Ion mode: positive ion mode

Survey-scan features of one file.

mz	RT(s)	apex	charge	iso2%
112.015	534	7.4e1	-	-
191.093	534	4.6e1	-	-
140.953	540	6.0e1	-	-
112.958	541	3.5e1	-	-
418.223	543	6.9e1	-	-
114.962	543	3.6e1	-	-
140.992	548	7.1e1	-	-
140.950	548	5.2e1	-	-
186.953	549	3.7e1	-	-
387.175	552	3.9e2	-	-
121.064	552	5.9e1	-	-
474.241	552	5.6e1	-	-
489.100	552	4.3e1	-	-
466.214	552	4.2e1	-	-
187.922	552	3.5e1	-	-
418.215	553	1.0e2	-	-
105.070	553	3.7e1	-	-
111.018	554	1.7e2	-	-
184.984	554	7.1e1	1	-
404.199	554	4.4e1	-	-
139.988	557	4.9e1	-	-
112.015	560	8.3e1	-	-
140.952	562	5.5e1	-	-
140.987	563	7.6e1	-	-
137.964	565	5.9e1	-	-
243.880	566	3.8e1	-	-
154.966	567	4.7e1	-	-
139.985	568	5.0e1	-	-
101.008	569	4.6e1	-	-
186.980	570	4.0e1	-	-
141.958	571	9.5e1	-	-
145.954	571	7.5e1	-	-
140.949	575	4.4e1	-	-
140.990	583	7.3e1	-	-
243.884	593	4.2e1	-	-
139.989	594	4.9e1	-	-
187.924	599	4.1e1	-	-
111.017	601	1.6e2	-	-
113.963	602	1.1e2	-	-
141.959	602	8.7e1	-	-
114.037	606	9.1e1	-	-
178.034	608	1.2e2	-	-
253.210	608	3.7e1	-	-
191.177	613	7.1e1	1	-
140.993	613	6.3e1	-	-
135.117	613	5.0e1	-	-
139.986	613	4.6e1	-	-
253.213	614	9.0e1	-	-
279.962	615	4.6e1	-	-
346.291	615	3.9e1	-	-
243.881	617	4.2e1	-	-
138.978	625	7.9e1	-	-
140.993	626	6.9e1	-	-
111.017	633	2.1e2	-	-
112.016	633	1.0e2	-	-
186.980	635	4.3e1	-	-
140.954	636	3.8e1	-	-
139.989	639	3.6e1	-	-
241.884	639	3.5e1	-	-
243.881	640	4.7e1	-	-
141.959	644	8.0e1	-	-
140.951	645	3.6e1	-	-
140.991	651	7.3e1	-	-
243.882	651	5.7e1	-	-
140.955	653	4.0e1	-	-
192.049	657	1.3e2	-	-
186.981	657	4.3e1	-	-
186.973	662	5.8e1	-	-
101.965	668	5.1e1	-	-
187.925	668	3.5e1	-	-
243.883	674	5.2e1	1	-
138.978	675	7.8e1	-	-
140.952	676	3.7e1	-	-
101.967	677	4.0e1	-	-
241.882	678	3.6e1	-	-
145.954	680	8.0e1	-	-
112.015	681	8.4e1	-	-
140.995	684	5.1e1	-	-
243.882	685	4.8e1	-	-
186.981	686	3.8e1	-	-
145.957	694	6.0e1	-	-
112.015	695	9.2e1	-	-
141.959	698	6.8e1	-	-
140.992	708	5.9e1	-	-
186.977	708	4.6e1	-	-
184.985	715	8.1e1	-	-
145.954	716	7.3e1	-	-
528.412	720	5.1e1	-	-
572.431	720	3.8e1	-	-
484.377	721	4.9e1	-	-
440.356	723	4.3e1	-	-
140.994	731	6.6e1	-	-
158.960	745	3.8e1	-	-
141.958	753	6.4e1	-	-
111.017	754	2.5e2	-	-
112.015	754	9.8e1	-	-
220.082	754	5.4e1	-	-
139.987	755	5.1e1	-	-
186.979	755	4.7e1	-	-
149.023	757	7.1e1	1	-
279.155	757	4.5e1	-	-
205.082	757	3.9e1	-	-
149.021	758	8.2e1	-	-
101.070	763	3.6e1	-	-
111.017	767	2.2e2	-	-
101.964	769	5.6e1	-	-
184.984	770	8.0e1	1	-
243.885	778	6.6e1	-	-
140.991	783	6.5e1	-	-
112.016	793	9.7e1	-	-
111.017	794	1.9e2	-	-
140.995	795	5.2e1	-	-
139.986	796	4.4e1	-	-
141.958	797	4.3e1	-	-
243.883	803	6.9e1	-	-
101.965	805	5.0e1	-	-
140.991	809	6.6e1	-	-
111.018	810	1.8e2	-	-
186.982	821	3.5e1	-	-
186.980	826	3.5e1	-	-
140.989	827	6.1e1	-	-
746.555	831	5.5e1	1	-
746.560	832	4.4e1	1	-
702.530	833	7.8e1	-	-
140.994	834	4.7e1	-	-
658.503	835	8.4e1	-	-
145.957	836	5.1e1	-	-
614.477	838	8.5e1	-	-
658.510	838	7.7e1	-	-
614.485	840	8.7e1	1	-
570.451	841	7.6e1	-	-
182.961	841	6.3e1	-	-
141.959	841	4.7e1	-	-
184.985	842	6.3e1	-	-
526.428	843	8.4e1	-	-
111.017	844	1.8e2	-	-
112.015	844	8.7e1	-	-
140.990	844	5.4e1	-	-
702.528	849	6.7e1	-	-
245.880	849	3.5e1	-	-
145.955	850	5.4e1	-	-
658.512	853	8.7e1	-	-
241.882	854	3.5e1	-	-
702.536	855	4.2e1	-	-
117.959	860	4.0e1	-	-
482.401	863	4.4e1	-	-
140.993	864	5.0e1	-	-
658.501	869	4.6e1	-	-
614.474	871	5.2e1	-	-
140.990	874	4.1e1	-	-
427.373	878	5.3e1	-	-
256.262	879	6.8e1	-	-
145.953	890	3.7e1	-	-
270.275	891	1.4e2	1	-
184.983	891	4.1e1	-	-
112.015	901	7.4e1	-	-
245.877	903	4.6e1	-	-
149.933	904	4.1e1	-	-
117.960	906	8.7e1	-	-
113.964	906	6.0e1	-	-
141.958	906	4.9e1	-	-
100.507	908	3.8e2	-	-
245.879	908	6.5e1	-	-
101.506	908	6.4e1	-	-
115.964	910	2.1e2	-	-
133.974	910	6.7e1	-	-
243.882	911	1.1e2	-	-
138.978	911	8.8e1	-	-
100.011	912	9.0e1	-	-
145.954	912	5.2e1	-	-
101.008	913	5.8e1	-	-
140.994	915	4.4e1	-	-
182.961	918	8.6e1	1	-
111.018	919	2.5e2	-	-
112.015	919	1.0e2	-	-
243.881	920	1.1e2	-	-
184.985	921	5.2e1	-	-
371.099	922	3.5e1	-	-
526.424	925	3.6e1	-	-
338.337	926	4.6e1	-	-
182.961	927	8.5e1	-	-
133.974	927	5.1e1	-	-
271.269	930	9.5e2	1	-
240.266	932	5.8e1	-	-
256.261	932	5.6e1	-	-
570.451	935	4.0e1	-	-
140.993	935	3.6e1	-	-
384.343	943	2.6e2	1	6
484.406	943	7.2e1	-	-
147.934	943	4.7e1	-	-
338.337	944	3.9e2	1	5
526.428	949	3.5e1	-	-
408.924	951	8.7e1	-	-
407.919	951	4.3e1	-	-
245.882	951	3.8e1	-	-
149.932	952	5.1e1	-	-
339.337	955	3.9e1	-	-
147.933	960	4.7e1	-	-
284.291	961	1.8e2	1	5
310.307	965	5.4e1	-	-
102.091	974	3.8e1	-	-
102.086	976	3.6e1	-	-
338.334	983	4.1e1	-	-
147.932	987	4.4e1	-	-
101.070	994	2.7e2	-	-
391.281	1004	1.3e2	-	-
610.181	1014	5.5e1	1	-
536.159	1023	1.1e2	-	-
537.162	1023	7.6e1	-	-
338.339	1024	1.6e2	-	-
102.090	1056	9.8e1	-	-
102.127	1056	8.0e1	-	-
226.952	1064	7.9e1	-	-
142.990	1069	2.6e2	-	-
494.804	1069	9.9e1	-	-
482.827	1069	5.2e1	-	-
144.982	1070	1.7e2	-	-
103.958	1070	1.1e2	-	-
299.884	1070	1.1e2	-	-
272.884	1070	7.2e1	-	-
153.964	1070	6.4e1	-	-
105.960	1070	3.8e1	-	-
154.967	1071	2.2e2	-	-
125.964	1071	1.6e2	-	-
108.962	1071	1.3e2	-	-
178.991	1071	8.3e1	-	-
109.969	1071	7.9e1	-	-
242.884	1071	5.2e1	-	-
140.952	1072	2.8e2	-	-
300.881	1072	6.7e1	-	-
124.958	1072	6.2e1	-	-
158.000	1072	3.7e1	-	-
131.930	1073	3.7e1	-	-
111.970	1075	1.0e2	-	-
263.864	1075	8.5e1	-	-
139.962	1075	7.0e1	-	-
126.968	1075	6.0e1	-	-
201.008	1075	5.5e1	-	-
141.956	1076	7.9e2	-	-
113.961	1076	6.2e2	-	-
246.860	1076	1.7e2	-	-
145.930	1076	1.6e2	-	-
114.968	1076	1.5e2	-	-
262.856	1076	8.0e1	-	-
363.790	1076	6.1e1	-	-
303.878	1077	2.0e2	-	-
258.880	1077	1.8e2	-	-
408.778	1077	1.4e2	-	-
142.962	1077	1.3e2	-	-
155.000	1077	9.1e1	-	-
156.968	1077	6.9e1	-	-
410.786	1077	6.6e1	-	-
128.951	1078	1.5e2	-	-
408.784	1078	1.4e2	-	-
260.871	1078	7.5e1	-	-
275.885	1078	7.3e1	-	-
512.813	1078	5.3e1	-	-
136.460	1078	4.9e1	-	-
110.017	1078	4.1e1	-	-
158.959	1079	5.9e2	-	-
159.966	1079	1.0e2	-	-
260.874	1079	7.1e1	-	-
149.952	1079	5.7e1	-	-
130.966	1080	1.6e2	-	-
287.884	1080	1.0e2	-	-
117.935	1080	7.8e1	-	-
482.697	1080	4.5e1	-	-
201.004	1080	4.4e1	-	-
301.855	1081	9.5e1	-	-
185.984	1081	9.1e1	-	-
256.857	1081	6.4e1	-	-
255.849	1081	4.4e1	-	-
447.760	1081	4.4e1	-	-
640.605	1081	4.1e1	-	-
449.769	1081	3.9e1	-	-
519.673	1081	3.7e1	-	-
411.769	1081	3.5e1	-	-
257.850	1083	6.5e1	-	-
447.767	1083	4.7e1	-	-
259.855	1084	7.6e1	-	-
444.762	1084	4.3e1	-	-
298.857	1085	7.9e1	-	-
443.758	1085	4.5e1	-	-
439.759	1086	4.1e1	-	-
402.741	1088	3.6e1	-	-
442.751	1089	4.1e1	-	-
382.837	1090	4.3e1	-	-
138.977	1091	3.8e1	-	-
380.834	1095	3.5e1	-	-
186.959	1098	1.6e2	-	-
154.968	1107	4.4e1	-	-
145.929	1111	5.0e1	-	-
139.985	1111	5.0e1	-	-
139.988	1118	4.8e1	-	-
182.965	1118	3.9e1	-	-
154.965	1131	3.6e1	-	-
145.925	1135	4.7e1	-	-
145.953	1142	1.5e2	-	-
186.968	1143	1.0e2	-	-
142.992	1154	3.5e1	-	-
